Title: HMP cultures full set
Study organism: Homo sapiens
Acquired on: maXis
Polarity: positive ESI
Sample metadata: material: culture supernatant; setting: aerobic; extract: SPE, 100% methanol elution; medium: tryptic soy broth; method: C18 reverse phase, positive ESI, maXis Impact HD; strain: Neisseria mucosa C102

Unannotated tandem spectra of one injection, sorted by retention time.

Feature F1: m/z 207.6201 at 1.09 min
>50%:
84.038 130.046 143.115
15-50%:
86.089 115.082
<15%:
101.067 102.048 118.059 119.058 131.048 138.125 143.990 162.105 162.130 171.110 171.803 172.109 184.088 188.074 189.072 198.121 206.100

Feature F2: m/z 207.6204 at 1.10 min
>50%:
84.038 130.046
15-50%:
86.090 143.115
<15%:
85.042 87.094 101.066 102.050 115.080 116.070 120.077 121.090 131.050 137.105 145.024 147.074 157.087 160.021 171.108 172.115 189.071 198.125

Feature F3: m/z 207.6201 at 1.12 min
>50%:
84.038 86.090 130.044 143.114
15-50%:
101.066 115.082 147.073 171.111
<15%:
75.053 84.077 102.051 131.045 132.062 132.169 138.124 144.077 144.121 154.082 166.123 172.108 189.072 199.099

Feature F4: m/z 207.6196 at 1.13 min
>50%:
84.037 130.046 143.114
15-50%:
86.090 101.065 115.080 171.112
<15%:
84.949 85.042 131.048 144.073 144.116 145.075 147.061 166.121 168.950 169.040 176.102 183.066 189.072 198.103 201.085

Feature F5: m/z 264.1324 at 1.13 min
>50%:
157.132 264.134
15-50%:
84.078 86.090 91.047 98.056 129.093 147.108 244.164 246.096
<15%:
87.088 122.052 130.062 155.115 171.102 175.078 176.090 196.020 226.152 231.123 245.092 256.042

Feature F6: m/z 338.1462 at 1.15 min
>50%:
148.058
15-50%:
84.037 102.050 130.046 167.078 180.074 181.059 217.080 227.070 245.076
<15%:
110.064 127.082 128.062 139.052 149.063 157.092 194.094 199.068 223.102 298.146 311.129 315.063

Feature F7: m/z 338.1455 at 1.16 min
>50%:
84.038 102.049 130.044 245.075
15-50%:
120.076 134.066 148.057 155.077 181.058 193.096 199.071 217.084 227.063 326.137
<15%:
116.061 180.077 185.084 212.106 246.080 298.138 311.130 320.157

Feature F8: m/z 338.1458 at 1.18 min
>50%:
84.038 102.049 130.045 148.056 157.092 193.099 245.076
15-50%:
110.066 129.098 131.049 136.071 170.068 185.092 199.073 210.087 217.081 235.093 246.072 298.139 323.139 326.133 331.119

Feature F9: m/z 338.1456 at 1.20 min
>50%:
84.036
15-50%:
85.049 86.088 98.058 102.051 129.097 130.039 136.070 139.044 148.059 157.097 164.074 180.076 193.098 199.066 217.078 227.066 245.075 246.076 297.108 298.180 321.158

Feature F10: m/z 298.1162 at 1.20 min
>50%:
298.119
<15%:
99.088 103.049 109.058 129.100 130.084 139.082 147.108 153.099 169.054 184.183 187.107 187.958 197.129 211.134 229.149 242.147 244.032 244.164 248.129 279.165 282.183

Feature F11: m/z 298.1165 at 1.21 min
>50%:
298.118
<15%:
81.039 84.038 84.072 86.090 88.108 89.042 105.038 116.063 120.046 120.076 135.065 171.084 181.097 184.092 188.036 209.093 217.077 240.108 254.211 273.150 279.224

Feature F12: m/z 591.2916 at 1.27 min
>50%:
110.065 332.148 591.293
15-50%:
129.098 178.131 223.153 244.130
<15%:
86.088 136.085 185.091 201.123 224.159 239.144 240.126 241.142 251.147 261.130 279.090 361.206 379.196 407.191 518.278

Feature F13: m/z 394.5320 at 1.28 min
>50%:
84.038 110.066 130.044 223.152
15-50%:
84.074 86.088 102.049 120.076 129.096 148.058 178.133 219.151 245.126 251.149 295.129 376.191
<15%:
131.112 139.081 195.106 229.155 235.093 244.129

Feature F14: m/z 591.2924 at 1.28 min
>50%:
591.295
15-50%:
110.066 223.158 332.144
<15%:
84.075 86.087 111.069 129.098 138.063 157.094 178.131 185.088 240.131 244.124 245.131 251.152 252.158 361.196 425.720 474.254 517.764 582.287

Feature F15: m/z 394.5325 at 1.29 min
>50%:
84.038 102.049 110.065 130.045 148.056 223.153 376.192
15-50%:
84.073 86.089 120.076 178.131 217.080 219.149 235.089 240.133 247.141 251.149 295.130 361.194 376.695
<15%:
116.066 332.148

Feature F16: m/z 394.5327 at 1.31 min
>50%:
84.037 102.048 110.066 130.046 148.057 223.154 376.190
15-50%:
84.074 115.081 129.098 157.095 178.130 199.070 217.079 219.147 235.091 247.146 251.151 295.128 330.178 361.206 376.693

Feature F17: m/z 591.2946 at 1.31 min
>50%:
591.293
15-50%:
110.066 178.131 223.154 332.146
<15%:
84.074 129.096 157.094 235.090 239.149 240.132 244.127 251.149 333.148 361.199 424.720 425.725 474.252 474.753 517.768 582.289 582.785

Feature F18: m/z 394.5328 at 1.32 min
>50%:
84.037 110.066 130.045 148.057 223.154
15-50%:
84.074 102.049 129.098 178.131 235.092 251.150 330.178 361.201 376.190 376.691
<15%:
167.076 217.080 240.133 245.130 246.134 377.187 382.858

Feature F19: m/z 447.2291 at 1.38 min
>50%:
263.106
15-50%:
245.113
<15%:
84.038 86.091 102.051 130.047 157.132 166.048 171.112 199.104 200.102 229.152 247.130 264.108 265.100 447.227

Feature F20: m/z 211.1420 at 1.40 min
>50%:
211.142
15-50%:
183.145
<15%:
86.090 114.085 125.059 127.086 137.039 138.126 141.061 142.977 149.015 154.073 155.153 157.072 167.014 170.023 177.051 183.070 189.010 190.108 194.118 200.071

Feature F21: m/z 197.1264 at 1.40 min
>50%:
197.126
15-50%:
169.133
<15%:
98.054 113.063 120.075 123.955 124.119 125.049 139.034 141.140 154.073 155.069 176.016 179.115 180.105

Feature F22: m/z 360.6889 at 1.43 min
>50%:
116.066 360.688
15-50%:
84.074 110.062 129.096 289.160
<15%:
84.037 86.089 102.049 117.068 130.050 189.123 251.099 251.145 253.129 290.157 303.159 327.096 333.047 335.089 352.188 355.164

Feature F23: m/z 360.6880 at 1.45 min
>50%:
116.065 360.688
15-50%:
84.075 110.066 129.097 289.157
<15%:
86.090 117.070 136.073 156.072 166.056 176.108 181.057 212.138 234.079 239.138 251.151 262.115 303.154 312.664 355.163 359.180

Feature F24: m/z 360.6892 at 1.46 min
>50%:
116.065 360.687
15-50%:
84.039 84.074 110.065 129.098 289.158
<15%:
83.057 86.090 95.052 125.074 130.046 132.072 156.075 162.101 166.055 176.117 286.098 303.149 305.173 312.174 359.175

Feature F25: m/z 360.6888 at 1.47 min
>50%:
116.066 360.688
15-50%:
84.074 110.066 129.098 289.159
<15%:
84.039 86.089 130.100 138.066 159.093 176.117 226.126 245.094 251.146 253.132 303.155 305.174 312.161 336.117 352.172 355.169

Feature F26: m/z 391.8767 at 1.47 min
>50%:
84.074 244.126
15-50%:
84.036 86.088 120.074 129.097 130.048 199.106 217.119 217.137 245.133 331.167 373.173
<15%:
143.113 147.070 164.102 171.070 212.129 227.112 230.134 309.185 329.086

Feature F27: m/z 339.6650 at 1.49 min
>50%:
235.082
15-50%:
130.047 147.074 189.073 190.060 244.128 304.108 322.117
<15%:
86.091 161.066 162.059 165.077 171.066 172.047 193.072 204.098 217.067 227.102 236.082 294.120 305.103 323.114

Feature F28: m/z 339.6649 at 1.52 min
>50%:
190.059 235.083
15-50%:
147.072 217.067 227.101 236.083 244.129 304.106 315.064 322.116
<15%:
84.040 84.074 86.090 110.072 130.044 162.063 165.074 189.079 191.051 193.071 301.071 316.055

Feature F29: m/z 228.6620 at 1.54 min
>50%:
86.089 116.066 129.096
15-50%:
84.074 85.074 117.073 157.130 181.096 183.149
<15%:
82.059 101.099 125.065 130.102 138.999 141.975 155.954 181.937 193.130 197.163 200.166 207.084 210.155

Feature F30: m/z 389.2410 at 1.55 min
>50%:
86.090 129.096 244.130
15-50%:
84.074 120.074 157.089 171.110 197.125 217.120 219.135 229.150 245.130 270.184 276.158 374.195
<15%:
130.042 169.133 187.142 243.106 257.135 271.197 293.184

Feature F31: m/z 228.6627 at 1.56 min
>50%:
116.064 129.100
15-50%:
84.074 86.091 181.096 197.159
<15%:
85.078 87.089 101.100 110.062 112.082 116.947 138.126 157.138 159.088 166.111 182.097 183.139 205.094 208.124 210.162 219.013

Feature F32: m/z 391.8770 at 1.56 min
>50%:
197.127
<15%:
84.075 86.089 102.050 110.064 120.076 124.107 129.099 130.046 147.073 154.070 166.054 169.130 171.114 198.129 199.109 217.128 244.130 245.124 350.178 374.184

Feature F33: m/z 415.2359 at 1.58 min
>50%:
219.108
15-50%:
237.120 316.185
<15%:
86.091 126.050 129.080 159.087 159.111 183.147 197.126 198.127 201.120 211.143 212.151 222.078 225.118 229.158 310.219 320.133 341.076 393.191 413.184

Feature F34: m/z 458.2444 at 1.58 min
>50%:
360.689
15-50%:
84.075 129.097 261.123 361.191
<15%:
84.039 86.091 110.066 116.066 130.104 136.072 154.069 169.129 176.110 197.126 203.100 244.127 262.130 341.255 361.690 362.204 456.303

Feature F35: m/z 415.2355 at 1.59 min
>50%:
86.090 197.128 219.108 237.121 316.189
15-50%:
84.078 91.047 127.033 147.068 159.074 169.138 170.058 183.143 211.145 228.107 229.153 298.175 310.213 317.193 325.693 404.173
<15%:
213.084

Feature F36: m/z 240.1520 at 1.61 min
>50%:
86.091 110.065 156.074
15-50%:
214.054 227.166
<15%:
87.093 93.041 138.022 139.994 150.049 153.099 157.077 165.078 183.047 192.123 198.109 199.171 204.086 206.101 207.122 235.103 236.125

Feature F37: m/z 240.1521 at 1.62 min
>50%:
86.088 156.074
15-50%:
87.093 110.067 199.177 227.174 234.123 235.117
<15%:
83.056 84.034 91.049 115.999 120.078 122.063 162.098 167.108 184.055 207.146 211.148 214.054 217.079 224.769

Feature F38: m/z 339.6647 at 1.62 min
>50%:
235.081 322.115
15-50%:
81.035 130.046 147.075 165.072 189.078 190.058 193.076 207.088 217.073 218.053 244.129 304.104
<15%:
86.088 110.066 115.081 179.101 194.114 227.104 236.088 244.096

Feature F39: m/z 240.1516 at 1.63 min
>50%:
86.090 110.069 156.076
15-50%:
84.041 150.052 150.068 199.181 228.075
<15%:
82.055 133.032 138.065 147.040 168.015 183.038 185.108 200.973 201.048 214.053 216.090 216.120 235.085 235.123

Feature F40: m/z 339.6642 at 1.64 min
>50%:
235.083
15-50%:
84.037 86.088 147.072 190.059 193.069 207.087 227.106 244.130 304.105 322.117
<15%:
161.057 165.078 173.124 179.092 181.089 236.084 245.079 274.100 293.103 294.129 330.667

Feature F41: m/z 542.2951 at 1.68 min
>50%:
244.129
15-50%:
299.171
<15%:
86.090 101.066 116.067 120.077 141.059 147.074 158.089 178.087 211.140 214.087 216.127 236.149 271.183 280.122 345.173 389.164 456.216 504.237 524.281 542.295

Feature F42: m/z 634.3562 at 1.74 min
>50%:
244.129 634.364
15-50%:
129.096 147.074 245.126 391.225
<15%:
84.073 120.075 130.046 136.072 137.080 181.094 228.123 244.169 254.128 255.117 256.167 292.173 328.174 343.194 571.324 617.328

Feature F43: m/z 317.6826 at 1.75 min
>50%:
129.098 136.072 244.129
15-50%:
84.038 84.074 147.073 227.103 244.166 286.166 292.165
<15%:
91.048 102.049 119.043 130.046 137.076 147.041 199.114 245.132 255.114 256.165 300.170 309.168

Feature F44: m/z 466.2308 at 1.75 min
>50%:
86.089 136.075 143.115 171.109 286.140 296.125
15-50%:
87.048 110.069 119.044 129.092 147.070 165.050 216.063 251.099 262.070 263.086 279.095 285.159 297.114 360.692 361.211 466.234

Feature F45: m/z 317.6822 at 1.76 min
>50%:
129.098 136.072 244.130
15-50%:
84.074 130.046 147.074 227.103 244.166 286.166 292.165
<15%:
84.036 91.047 102.050 119.045 137.075 147.040 199.114 245.132 255.112 256.166 300.172 309.169

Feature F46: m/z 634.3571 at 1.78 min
>50%:
244.128 634.360
15-50%:
129.099 147.073
<15%:
84.074 130.043 130.104 136.072 181.095 227.109 239.138 244.163 245.097 245.129 256.165 292.166 343.200 373.229 391.231 392.163 571.326 572.339

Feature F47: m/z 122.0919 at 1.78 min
>50%:
105.064
<15%:
103.048 106.069 122.091

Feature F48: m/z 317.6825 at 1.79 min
>50%:
129.098 136.071 244.129 286.166
15-50%:
84.038 84.074 130.045 147.073 227.103 244.165 292.167
<15%:
91.048 102.048 119.045 137.075 147.040 199.114 245.132 255.112 256.165 300.170 309.166

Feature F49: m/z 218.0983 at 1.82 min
>50%:
122.034 161.060 170.069 189.041 207.053
15-50%:
87.073 97.058 110.966 113.031 146.980 153.015 161.008
<15%:
102.963 115.052 128.983 140.037 146.998 157.014 159.043 171.030 179.055 192.125

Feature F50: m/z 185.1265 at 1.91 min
>50%:
185.126
15-50%:
86.090 112.108 140.103
<15%:
84.037 86.054 87.093 95.042 98.055 98.996 111.857 113.108 113.959 114.089 128.049 132.098 152.985 157.130 161.966 165.101 170.970 179.982

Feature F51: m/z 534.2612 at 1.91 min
>50%:
229.152 306.115
15-50%:
120.043 148.039 288.101 376.196 516.248 534.266
<15%:
86.092 141.064 149.023 153.100 155.077 156.076 170.079 195.068 197.132 224.097 230.116 230.152 297.057 378.197

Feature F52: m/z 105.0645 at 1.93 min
>50%:
105.065
15-50%:
79.048 103.049
<15%:
102.018

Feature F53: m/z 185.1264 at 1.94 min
>50%:
185.126
15-50%:
86.089 157.130
<15%:
84.070 86.110 87.092 99.019 101.060 112.107 113.109 114.050 114.087 140.102 141.049 150.992 158.135 181.011

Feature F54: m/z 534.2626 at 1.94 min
>50%:
229.155 306.113 376.190 534.268
15-50%:
86.091 120.042 133.056 156.071 157.072 163.067 214.119 224.105 230.163 288.095 289.107 425.748 452.258 516.256
<15%:
188.062 290.145 375.211 411.272

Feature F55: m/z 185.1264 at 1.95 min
>50%:
185.126
15-50%:
86.089 157.129
<15%:
84.073 84.954 87.055 87.093 97.064 111.049 112.109 114.086 115.022 115.079 116.971 119.020 120.023 140.103 161.023 162.899 162.966 168.099 173.088

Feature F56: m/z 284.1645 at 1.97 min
>50%:
86.090 116.065
15-50%:
83.056 84.037 84.073 110.066 129.100 143.115 235.114
<15%:
87.076 97.066 115.083 122.090 131.048 139.121 147.069 182.083 223.169 233.146 237.111 239.155 253.128

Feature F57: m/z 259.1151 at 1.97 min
>50%:
259.117
<15%:
84.071 98.046 99.041 115.082 120.061 130.043 133.055 136.071 156.096 157.074 168.099 170.053 183.151 192.040 202.965 210.059 228.123 235.103 237.005 242.136 251.776

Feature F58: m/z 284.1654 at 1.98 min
>50%:
86.090 110.066 116.065
15-50%:
84.074 175.119 176.119 251.155
<15%:
83.044 84.037 85.078 88.100 121.036 129.096 154.084 155.081 190.075 220.090 221.140 226.127 249.111 255.143 262.040

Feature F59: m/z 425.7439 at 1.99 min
>50%:
86.093 203.103
15-50%:
84.039 87.093 116.064 120.075 129.092 156.070 181.055 235.118 253.129 368.711 375.131 407.181 423.234
<15%:
167.105 231.079 243.132 341.097 360.697 374.155 406.665

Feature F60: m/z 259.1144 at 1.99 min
>50%:
129.099 259.115
15-50%:
86.087 116.065 130.089 170.055 226.137
<15%:
83.054 84.036 84.071 85.059 117.068 120.086 128.044 135.070 169.059 186.110 186.169 198.122 223.111 238.153 239.989

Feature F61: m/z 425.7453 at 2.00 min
>50%:
86.089 203.102
15-50%:
116.066 129.096 131.114 199.180 425.741
<15%:
87.094 110.065 132.081 156.073 166.057 217.105 227.098 227.185 235.119 242.145 253.133 307.118 360.188 377.214 423.651

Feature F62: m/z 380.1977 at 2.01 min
>50%:
86.089
15-50%:
84.074 87.093 110.068 136.072 156.075 169.096 186.123 187.127 261.121 272.167 284.124
<15%:
87.049 88.033 133.056 167.082 175.115 201.120 233.126 235.136 369.215 378.207

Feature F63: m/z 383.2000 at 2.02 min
>50%:
86.090 110.065 156.075 186.123
15-50%:
120.075 127.083 136.072 149.076 169.095 187.123 197.129 199.104 211.147 238.113 243.135 268.163 269.152 277.141 283.148 284.120 287.123 369.216
